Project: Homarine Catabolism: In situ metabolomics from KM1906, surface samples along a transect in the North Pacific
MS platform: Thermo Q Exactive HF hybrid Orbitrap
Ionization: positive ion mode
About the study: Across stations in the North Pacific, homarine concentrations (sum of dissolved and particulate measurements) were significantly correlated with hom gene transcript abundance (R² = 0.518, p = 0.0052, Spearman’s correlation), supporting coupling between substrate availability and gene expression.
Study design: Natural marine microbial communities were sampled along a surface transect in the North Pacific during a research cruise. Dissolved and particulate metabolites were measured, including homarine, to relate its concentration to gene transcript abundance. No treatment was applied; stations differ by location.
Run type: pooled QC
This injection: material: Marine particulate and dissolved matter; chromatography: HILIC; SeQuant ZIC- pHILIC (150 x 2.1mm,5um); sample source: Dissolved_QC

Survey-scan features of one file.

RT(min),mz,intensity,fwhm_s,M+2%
0.08,214.090,2.6e8,3,5
0.08,231.116,2.6e7,3,-
0.08,158.027,2.2e7,3,-
0.09,115.123,6.4e7,3,-
0.09,72.081,3.9e7,3,-
0.09,116.107,3.4e7,3,-
0.09,88.076,3.4e7,3,-
0.09,112.076,2.8e7,3,-
0.09,114.092,2.6e7,3,-
0.09,132.102,2.5e7,3,-
0.09,98.097,1.6e7,3,-
0.09,70.066,1.0e7,3,-
0.09,100.113,6.5e6,3,-
0.09,158.118,4.6e6,3,-
0.09,140.107,3.9e6,3,-
0.09,259.148,3.2e6,4,5
0.09,86.061,2.8e6,3,-
0.09,94.066,2.8e6,3,-
0.09,85.077,2.4e6,3,-
0.09,80.050,1.2e6,3,-
0.09,142.123,1.2e6,3,-
0.09,102.128,1.1e6,3,-
0.09,144.138,1.0e6,3,-
0.09,338.342,9.5e5,3,-
0.09,90.092,7.9e5,3,-
0.09,143.118,7.8e5,3,-
0.09,84.081,6.4e5,3,-
0.09,99.092,6.2e5,3,-
0.09,86.097,5.5e5,3,-
0.09,174.113,4.7e5,3,-
0.09,109.076,4.4e5,3,-
0.09,126.128,4.4e5,3,-
0.09,113.060,3.4e5,3,-
0.09,180.109,3.2e5,4,-
0.09,157.097,3.0e5,3,-
0.09,101.108,1.9e5,3,-
0.09,198.124,1.8e5,4,-
0.09,156.102,1.7e5,3,-
0.09,97.065,1.7e5,3,-
0.09,128.107,1.6e5,3,-
0.11,89.108,9.0e5,7,-
0.11,383.400,8.1e5,4,-
0.11,168.946,1.4e5,5,-
0.13,128.954,1.3e6,5,-
0.13,144.928,1.9e5,5,-
0.14,131.118,1.8e6,15,-
0.14,107.967,1.7e5,10,-
0.16,74.097,3.4e7,7,-
0.16,75.100,1.4e6,7,-
0.16,167.155,1.2e6,5,-
0.16,397.167,3.3e5,5,-
0.16,369.135,3.0e5,6,-
0.16,438.193,1.3e5,6,-
0.16,88.113,1.1e5,30,-
0.17,324.077,6.6e5,6,-
0.19,520.356,2.4e5,17,-
0.19,93.022,1.2e5,17,-
0.20,130.159,6.7e5,315,-
0.20,339.265,3.8e5,86,-
0.23,284.197,4.2e5,85,-
0.23,194.085,3.4e5,85,-
0.25,341.104,9.2e5,84,-
0.25,297.050,1.8e5,84,-
0.30,296.046,4.4e6,85,-
0.30,286.118,1.5e5,45,-
0.53,125.071,2.0e5,14,-
0.55,124.087,6.1e5,101,-
0.55,269.035,4.0e5,84,-
0.55,95.025,1.3e5,49,-
0.56,84.064,1.5e5,154,-
0.56,119.069,1.3e5,11,-
0.58,125.071,1.9e5,12,-
0.80,367.095,3.3e5,4,-
0.87,125.071,1.9e5,24,-
1.00,102.092,2.1e5,25,-
1.09,114.111,1.5e5,164,-
1.14,85.077,1.7e5,14,-
1.25,125.071,1.8e5,13,-
1.32,144.982,1.7e5,88,-
1.43,536.166,1.5e5,7,25
1.53,432.239,4.4e5,9,-
1.53,460.270,4.2e5,12,6
1.53,415.212,2.3e5,12,7
1.54,264.145,1.6e5,8,-
1.54,268.155,1.4e5,7,-
1.56,223.097,5.2e5,9,-
1.56,190.050,1.5e5,10,-
1.57,149.024,1.5e6,10,-
1.57,177.055,5.3e5,9,-
1.57,159.065,4.4e5,8,-
1.57,101.060,1.8e5,5,-
1.59,236.113,1.2e6,8,1
1.61,259.148,1.5e6,16,5
1.64,239.128,7.9e5,10,-
1.64,272.970,1.7e5,17,-
1.64,235.154,1.6e5,8,-
1.64,64.017,1.2e5,58,-
1.64,98.985,1.1e5,10,-
1.64,230.175,1.1e5,10,-
1.65,163.076,1.0e6,9,-
1.65,158.154,4.8e5,13,-
1.65,284.186,3.4e5,11,-
1.65,183.078,2.6e5,7,-
1.65,234.077,2.6e5,114,-
1.65,101.060,2.5e5,9,-
1.65,167.107,2.3e5,9,-
1.65,367.094,2.1e5,12,-
1.65,191.164,2.1e5,9,-
1.65,202.144,1.5e5,8,-
1.65,181.123,1.5e5,12,-
1.65,252.181,1.2e5,8,-
1.65,192.139,1.1e5,9,-
1.67,185.118,1.3e5,7,-
1.67,188.128,1.2e5,8,-
1.68,199.181,1.7e6,9,-
1.68,228.069,5.8e5,10,5
1.68,207.159,4.3e5,7,17
1.68,234.134,3.4e5,8,-
1.68,119.069,2.9e5,23,-
1.68,224.186,2.5e5,7,-
1.68,245.096,1.7e5,9,-
1.68,95.050,1.5e5,26,-
1.68,153.091,1.4e5,15,-
1.70,217.107,8.3e5,8,-
1.70,273.127,3.2e5,8,-
1.70,300.217,2.2e5,9,-
1.70,173.081,1.9e5,7,-
1.70,169.086,1.7e5,8,-
1.70,262.165,1.6e5,8,-
1.70,272.186,1.4e5,9,-
1.70,255.159,1.4e5,7,-
1.70,171.102,1.2e5,9,-
1.71,149.060,2.1e6,6,-
1.71,251.186,7.2e5,7,5
1.71,89.060,6.1e5,7,-
1.71,105.034,4.6e5,9,-
1.71,115.076,1.2e5,11,-
1.73,163.133,1.7e7,6,-
1.73,180.160,5.5e6,6,-
1.73,107.071,1.5e6,6,-
1.73,211.097,9.5e5,7,-
1.73,208.191,5.4e5,6,-
1.73,256.155,3.7e5,8,-
1.73,144.138,2.7e5,8,-
1.73,228.123,2.0e5,7,-
1.73,101.097,1.4e5,6,-
1.73,83.086,1.4e5,6,-
1.73,80.050,1.2e5,39,-
1.74,130.087,3.7e5,7,-
1.74,170.027,2.2e5,10,-
1.74,204.102,2.2e5,7,-
1.74,169.123,1.7e5,8,-
1.74,191.128,1.6e5,17,-
1.74,252.067,1.5e5,8,-
1.74,208.155,1.4e5,6,-
1.74,97.065,1.2e5,14,-
1.78,171.149,8.6e6,8,-
1.78,198.186,3.0e6,12,-
1.78,275.143,1.3e6,7,5
1.78,230.085,8.6e5,8,5
1.78,73.066,5.3e5,7,-
1.78,212.074,3.9e5,9,-
1.78,213.160,2.1e5,9,-
1.78,166.144,1.5e5,6,-
1.78,155.107,1.4e5,12,-
1.78,109.102,1.4e5,22,-
1.78,130.123,1.3e5,8,-
1.78,210.059,1.2e5,14,-
1.78,123.117,1.1e5,25,-
1.79,196.170,7.2e6,10,-
1.79,149.117,5.8e5,6,13
1.79,183.102,2.1e5,10,-
1.79,179.128,1.1e5,6,-
1.81,194.154,7.7e5,10,-
1.81,91.055,1.2e5,46,-
1.82,225.196,2.6e5,16,-
1.82,246.170,1.7e5,9,-
1.84,229.228,1.8e5,10,-
1.84,367.332,1.6e5,6,-
1.84,136.076,1.4e5,6,-
1.85,184.170,3.1e7,11,1
1.85,193.144,9.2e5,7,-
1.85,142.123,5.8e5,8,-
1.85,210.170,4.8e5,7,22
1.85,102.092,2.0e5,174,-
1.85,238.202,2.0e5,6,-
1.85,156.139,1.9e5,15,-
1.85,117.091,1.4e5,11,-
1.87,135.102,1.3e6,6,-
1.87,152.128,2.3e5,5,-
1.87,198.149,1.2e5,18,-
1.88,165.113,2.5e5,6,-
1.88,128.954,2.4e5,24,-
1.88,388.255,1.5e5,9,-
1.88,182.139,1.3e5,6,-
1.88,324.077,1.3e5,30,-
1.90,195.092,3.0e5,11,-
1.90,344.229,2.3e5,9,11
1.90,172.076,2.1e5,7,-
1.90,347.243,1.6e5,10,-
1.90,128.107,1.3e5,19,-
1.90,134.090,1.3e5,11,-
1.91,162.092,1.0e5,11,-
1.93,125.036,1.1e5,6,-
1.94,166.086,2.1e6,6,-
1.94,211.087,2.2e5,18,-
1.94,345.169,1.3e5,8,-
1.96,300.202,2.6e5,7,-
1.97,126.092,1.2e5,10,-
1.99,179.128,1.7e5,9,-
1.99,143.107,1.5e5,7,-
2.00,167.107,3.5e5,10,-
2.00,151.092,2.0e5,8,-
2.00,185.117,1.9e5,10,-
2.00,121.086,1.1e5,5,-
2.02,248.186,2.5e5,10,-
2.03,239.149,4.0e5,7,-
2.03,256.176,2.1e5,7,-
2.03,244.191,2.1e5,8,-
2.03,226.180,1.9e5,9,-
2.03,289.249,1.3e5,8,-
2.03,196.076,1.2e5,12,-
2.06,100.076,2.0e6,6,-
2.06,190.050,1.2e6,6,-
2.06,172.040,2.1e5,7,-
2.06,138.092,2.0e5,12,-
2.09,152.128,6.4e5,6,-
2.09,135.102,5.3e5,6,-
2.09,250.087,2.6e5,9,-
2.09,117.091,1.8e5,6,-
2.09,117.103,1.2e5,8,-
2.11,112.076,2.3e5,36,-
2.11,268.062,1.2e5,9,-
2.11,244.986,1.1e5,9,-
2.13,114.092,2.2e7,6,-
2.13,212.150,3.1e5,6,-
2.13,172.133,1.7e5,28,-
2.13,155.118,1.5e5,6,-
2.13,103.087,1.4e5,6,-
2.13,520.356,1.3e5,6,-
2.14,195.123,1.7e6,6,-
2.14,536.211,3.6e5,5,-
2.14,302.197,2.4e5,7,-
2.14,291.138,1.6e5,6,-
2.14,289.122,1.1e5,6,-
2.16,160.076,1.8e5,13,-
2.16,219.057,1.6e5,5,-
2.16,136.100,1.1e5,6,-
2.17,135.097,1.1e6,6,-
2.19,200.165,1.8e5,14,-
2.19,181.026,1.3e5,5,-
2.20,131.061,1.9e5,7,-
2.20,182.154,1.6e5,9,-
2.20,138.055,1.4e5,8,-
2.22,146.060,2.3e6,5,-
2.22,202.180,1.1e6,6,-
2.23,227.176,1.4e6,6,-
2.23,224.071,1.2e6,5,-
2.23,239.082,1.2e6,6,-
2.23,124.076,3.1e5,10,-
2.23,154.050,3.0e5,5,-
2.23,158.118,3.0e5,7,-
2.23,172.076,2.9e5,6,-
2.23,251.082,2.7e5,6,-
2.23,155.107,1.5e5,6,-
2.23,172.097,1.4e5,6,-
2.23,100.113,1.3e5,317,-
2.23,271.957,1.2e5,5,-
2.23,116.017,1.2e5,5,-
2.23,188.128,1.2e5,8,-
2.23,171.102,1.1e5,6,-
2.25,151.097,3.1e6,4,-
2.25,168.123,1.9e6,4,10
2.25,200.071,1.7e6,4,2
2.25,110.061,1.1e6,5,-
2.25,214.050,9.4e5,4,-
2.25,284.197,9.2e5,5,-
2.25,226.050,6.6e5,4,-
2.25,202.087,4.2e5,5,-
2.25,198.055,4.1e5,6,-
2.25,225.969,4.0e5,5,-
2.25,223.971,3.5e5,5,-
2.25,225.066,3.3e5,4,-
2.25,130.087,3.3e5,5,-
2.25,213.066,2.8e5,5,-
2.25,266.082,2.6e5,10,-
2.25,196.155,2.4e5,3,-
2.25,89.060,2.3e5,4,-
2.25,173.071,2.2e5,14,-
2.25,206.082,2.2e5,5,-
2.25,161.071,2.2e5,6,-
2.25,180.102,2.1e5,5,-
2.25,198.149,2.0e5,4,-
2.25,216.160,1.8e5,4,-
2.25,98.061,1.8e5,5,-
2.25,216.066,1.7e5,4,-
2.25,156.102,1.7e5,6,-
2.25,171.056,1.6e5,6,-
2.25,95.086,1.6e5,5,-
2.25,195.134,1.6e5,3,-
2.25,187.144,1.6e5,5,-
2.25,223.087,1.5e5,6,-
2.25,232.155,1.3e5,4,-
2.25,241.060,1.3e5,11,-
2.25,242.045,1.1e5,5,-
2.26,174.055,2.3e7,4,1
2.26,247.167,5.5e6,5,-
2.26,124.087,2.5e6,6,-
2.26,188.071,1.4e6,5,-
2.26,239.139,1.3e6,5,-
2.26,88.040,9.4e5,4,-
2.26,150.076,7.4e5,4,44
2.26,118.087,6.4e5,314,-
2.26,166.087,3.4e5,5,12
2.26,144.102,3.3e5,6,-
2.26,201.066,3.1e5,6,-
2.26,197.071,3.0e5,16,-
2.26,186.113,2.2e5,5,-
2.26,177.066,2.0e5,4,-
2.26,189.066,1.4e5,29,-
2.26,261.121,1.1e5,4,-
2.26,206.140,1.1e5,6,-
2.28,98.072,1.5e5,23,-
2.31,119.061,7.9e5,11,-
2.31,62.061,3.6e5,74,-
2.31,89.108,2.6e5,42,-
2.34,125.071,3.9e5,17,-
2.34,225.208,1.4e5,35,-
2.39,140.034,1.3e6,21,-
2.39,128.954,4.1e5,38,-
2.40,122.024,2.4e5,22,-
2.45,147.055,8.5e5,41,-
2.46,62.983,1.1e5,36,-
2.48,89.072,2.1e5,17,-
2.49,124.087,2.7e5,7,-
2.51,146.981,9.1e5,11,-
2.51,353.937,2.3e5,13,-
2.51,355.935,1.1e5,13,-
2.51,149.014,1.1e5,13,-
2.53,144.982,2.0e6,12,-
2.53,233.915,1.8e5,8,-
2.53,235.913,1.7e5,7,-
2.56,70.066,3.4e5,130,-
2.57,146.060,1.6e6,20,1
2.59,124.087,2.9e5,4,-
2.62,123.056,1.2e5,19,-
2.63,138.055,4.1e5,64,-
2.63,314.185,1.1e5,48,-
2.73,97.040,4.3e5,21,-
2.74,96.045,2.8e6,21,1
2.78,131.118,2.3e5,8,-
2.82,111.092,6.1e5,231,-
2.82,69.045,1.3e5,11,-
2.95,112.062,1.6e5,14,-
2.95,69.045,1.1e5,11,-
2.96,96.081,4.4e5,164,-
2.96,120.056,1.5e5,33,-
2.96,190.050,1.3e5,60,-
2.98,175.039,2.5e5,23,-
2.99,131.118,2.4e5,20,-
3.04,87.092,3.1e5,16,-
3.07,89.108,1.9e5,12,-
3.16,89.108,2.0e5,12,-
3.16,125.071,1.9e5,22,-
3.19,87.092,2.8e5,56,-
3.29,125.071,1.8e5,7,-
3.30,116.107,2.8e5,30,-
3.32,84.064,1.3e5,17,-
3.33,120.056,1.5e5,16,-
3.40,89.108,1.9e5,30,-
3.41,131.118,2.1e5,46,-
3.46,62.061,2.4e5,4,-
3.46,125.071,1.7e5,10,-
3.55,140.034,3.6e5,22,-
3.57,122.024,2.6e5,21,-
3.61,75.056,1.1e5,25,-
3.63,98.061,1.3e5,16,-
3.71,70.066,3.8e5,123,-
3.71,100.076,2.2e5,17,-
3.71,112.062,1.8e5,14,-
3.72,119.069,1.4e5,38,-
3.75,116.071,2.4e6,26,-
3.83,97.040,1.5e5,6,-
3.89,97.040,1.6e5,24,-
3.96,124.040,5.3e6,35,-
3.97,125.071,2.0e5,43,-
3.97,95.025,1.5e5,183,-
3.99,100.076,1.9e5,23,-
3.99,110.061,1.8e5,31,-
4.00,125.043,3.9e5,34,-
4.06,95.025,1.5e5,13,-
4.09,116.107,2.9e5,36,-
4.09,131.118,2.1e5,33,-
4.28,125.071,1.7e5,7,-
4.31,62.061,2.6e5,51,-
4.40,87.092,3.3e5,32,-
4.47,383.153,1.2e5,38,-
4.54,114.111,1.4e5,130,-
4.56,62.061,2.9e5,27,-
4.58,89.108,1.9e5,50,-
